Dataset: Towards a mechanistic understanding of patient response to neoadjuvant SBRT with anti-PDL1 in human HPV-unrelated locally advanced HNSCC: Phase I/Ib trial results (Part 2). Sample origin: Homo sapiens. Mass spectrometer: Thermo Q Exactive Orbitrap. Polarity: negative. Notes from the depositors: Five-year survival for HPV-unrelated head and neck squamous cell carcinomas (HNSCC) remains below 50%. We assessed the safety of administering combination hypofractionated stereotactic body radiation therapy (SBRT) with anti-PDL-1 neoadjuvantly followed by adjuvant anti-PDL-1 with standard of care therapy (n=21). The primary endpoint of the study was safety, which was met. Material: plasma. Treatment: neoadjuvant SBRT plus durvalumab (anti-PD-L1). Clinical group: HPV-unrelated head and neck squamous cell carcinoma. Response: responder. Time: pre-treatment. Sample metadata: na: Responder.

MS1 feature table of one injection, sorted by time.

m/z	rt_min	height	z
443.141	1.84	5.8e4	-
123.901	1.84	5.4e4	-
276.054	1.84	5.0e4	-
151.039	1.84	4.9e4	-
297.119	1.84	4.0e4	-
315.181	1.84	2.9e4	-
158.911	1.84	2.5e4	-
132.899	1.84	2.3e4	-
136.015	1.84	2.1e4	-
160.910	1.84	2.1e4	-
297.171	1.84	1.9e4	-
279.048	1.84	1.7e4	-
76.968	1.84	1.7e4	-
335.021	1.84	1.7e4	-
165.055	1.84	1.7e4	-
207.926	1.84	1.3e4	-
227.128	1.84	1.7e5	1
187.133	1.84	1.7e5	1
425.158	1.84	1.3e5	-
629.266	1.84	8.4e4	-
457.169	1.84	8.0e4	-
395.190	1.84	7.5e4	-
149.060	1.84	5.6e4	-
359.066	1.84	5.2e4	-
554.301	1.84	4.5e4	-
169.833	1.84	3.7e4	-
167.836	1.84	3.7e4	-
265.093	1.84	3.0e4	-
538.315	1.84	2.7e4	-
251.128	1.84	2.6e4	-
526.314	1.84	2.5e4	-
287.186	1.84	2.3e4	-
346.050	1.84	2.3e4	-
301.202	1.84	2.2e4	-
299.186	1.84	2.2e4	-
632.318	1.84	2.1e4	-
419.151	1.84	2.1e4	-
305.032	1.84	2.1e4	-
168.102	1.84	2.1e4	-
256.236	1.84	1.7e4	-
347.244	1.84	1.6e4	-
154.061	1.84	1.5e4	-
290.197	1.85	1.5e5	-
187.097	1.85	1.2e5	-
272.187	1.85	4.5e4	-
249.113	1.85	3.4e4	-
273.075	1.85	1.8e4	-
205.107	1.85	1.7e4	-
289.166	1.86	2.0e5	-
283.104	1.86	1.1e5	-
253.144	1.86	6.1e4	-
213.149	1.86	5.0e4	-
222.120	1.86	4.7e4	-
211.133	1.86	4.4e4	-
182.988	1.86	3.9e4	-
90.026	1.86	3.5e4	-
208.104	1.86	2.6e4	-
588.330	1.86	2.0e4	-
94.979	1.86	2.0e4	-
104.952	1.86	1.9e4	-
92.926	1.86	1.8e4	-
134.024	1.86	1.7e4	-
431.228	1.86	1.5e4	-
313.114	1.86	1.4e4	-
251.113	1.86	1.3e4	-
102.018	1.86	1.1e4	-
347.046	1.86	9.5e3	-
165.040	1.87	1.2e5	-
517.229	1.87	1.1e5	-
237.098	1.87	1.1e5	-
259.155	1.87	9.1e4	-
161.099	1.87	6.4e4	-
373.186	1.87	4.2e4	-
135.944	1.87	3.8e4	-
209.118	1.87	2.1e4	-
127.112	1.87	2.0e4	-
552.367	1.87	1.5e4	-
197.118	1.87	1.2e5	-
295.086	1.87	3.4e4	-
748.569	1.87	3.2e4	1
169.122	1.87	3.0e4	-
193.086	1.87	2.3e4	-
463.306	1.87	2.0e4	-
125.899	1.87	1.3e4	-
226.144	1.87	1.1e4	-
403.252	1.87	9.1e3	-
310.163	1.88	6.3e4	-
237.034	1.88	3.2e4	-
223.028	1.88	2.6e4	-
225.149	1.88	2.0e4	-
507.223	1.89	7.0e4	-
449.254	1.89	6.0e4	-
254.176	1.89	5.0e4	-
278.153	1.89	4.9e4	-
163.075	1.89	4.8e4	-
195.810	1.89	4.1e4	-
227.165	1.89	3.1e4	-
189.055	1.89	2.9e4	-
534.984	1.90	1.7e5	-
138.018	1.90	1.6e5	-
240.160	1.90	1.6e5	1
197.807	1.90	5.3e4	-
345.192	1.90	4.5e4	-
325.166	1.90	4.4e4	-
552.331	1.90	1.8e4	-
265.108	1.90	1.6e4	-
349.203	1.90	1.5e4	-
281.176	1.90	1.3e4	-
453.190	1.91	1.6e5	-
590.346	1.91	1.2e5	1
407.207	1.91	1.0e5	-
263.129	1.91	9.6e4	-
201.149	1.91	7.2e4	-
485.200	1.91	6.6e4	-
421.223	1.91	4.7e4	-
604.362	1.91	5.5e4	1
115.002	1.91	4.8e4	-
315.181	1.91	3.2e4	-
343.177	1.91	2.7e4	-
221.103	1.91	2.4e4	-
125.096	1.91	1.5e4	-
267.160	1.91	1.2e4	-
806.583	1.91	1.2e4	-
327.218	1.91	1.2e4	-
309.154	1.91	1.2e4	-
114.935	1.91	9.8e3	-
311.186	1.91	8.5e3	-
530.302	1.92	4.8e4	1
556.325	1.92	3.2e4	-
83.049	1.92	1.9e4	-
570.341	1.92	1.7e4	-
168.029	1.92	1.4e4	-
636.349	1.92	1.3e4	-
608.317	1.92	1.2e4	-
117.044	1.92	8.7e3	-
201.113	1.93	1.6e5	-
619.289	1.93	1.5e5	1
150.001	1.93	7.8e4	-
595.289	1.93	5.8e4	-
79.955	1.93	1.7e4	-
241.181	1.93	1.4e4	-
333.207	1.94	1.6e5	-
802.561	1.94	1.4e5	1
401.218	1.94	1.3e5	-
365.164	1.94	8.0e4	1
213.113	1.94	8.0e4	-
256.192	1.94	7.8e4	-
804.575	1.94	7.6e4	1
747.566	1.94	7.6e4	-
558.333	1.94	4.5e4	1
761.581	1.94	4.2e4	1
818.591	1.94	4.1e4	1
830.592	1.94	3.9e4	1
840.576	1.94	3.9e4	1
817.579	1.94	3.1e4	-
357.123	1.94	2.9e4	-
854.591	1.94	2.2e4	1
454.273	1.94	2.1e4	-
468.289	1.94	1.8e4	-
745.550	1.94	1.8e4	1
407.265	1.94	1.6e4	-
508.338	1.94	1.4e4	-
371.138	1.94	1.3e4	-
775.597	1.94	1.3e4	-
389.274	1.94	1.3e4	-
850.560	1.94	1.1e4	-
284.267	1.94	1.0e4	-
759.565	1.94	9.7e3	-
219.088	1.94	9.4e3	-
640.291	1.94	7.8e3	-
216.853	1.94	7.3e3	-
129.091	1.95	2.0e5	1
279.163	1.95	1.9e5	1
141.091	1.95	1.4e5	-
112.987	1.95	1.2e5	-
826.560	1.95	6.6e4	1
255.160	1.95	6.3e4	-
283.191	1.95	5.6e4	1
290.197	1.95	4.9e4	-
828.575	1.95	3.2e4	1
103.002	1.95	2.9e4	-
411.170	1.95	2.8e4	-
269.176	1.95	2.7e4	-
248.973	1.95	2.1e4	-
268.192	1.95	2.1e4	-
844.606	1.95	2.0e4	-
183.010	1.95	1.7e4	-
868.607	1.95	1.2e4	-
852.575	1.95	1.0e4	-
443.195	1.95	9.9e3	-
585.352	1.95	9.6e3	-
403.288	1.95	8.9e3	-
737.537	1.95	7.0e3	-
733.550	1.95	7.0e3	-
152.034	1.96	4.3e4	-
223.133	1.96	2.5e4	-
272.187	1.96	2.2e4	-
286.202	1.96	1.7e4	-
377.290	1.96	1.2e4	-
161.912	1.96	7.4e3	-
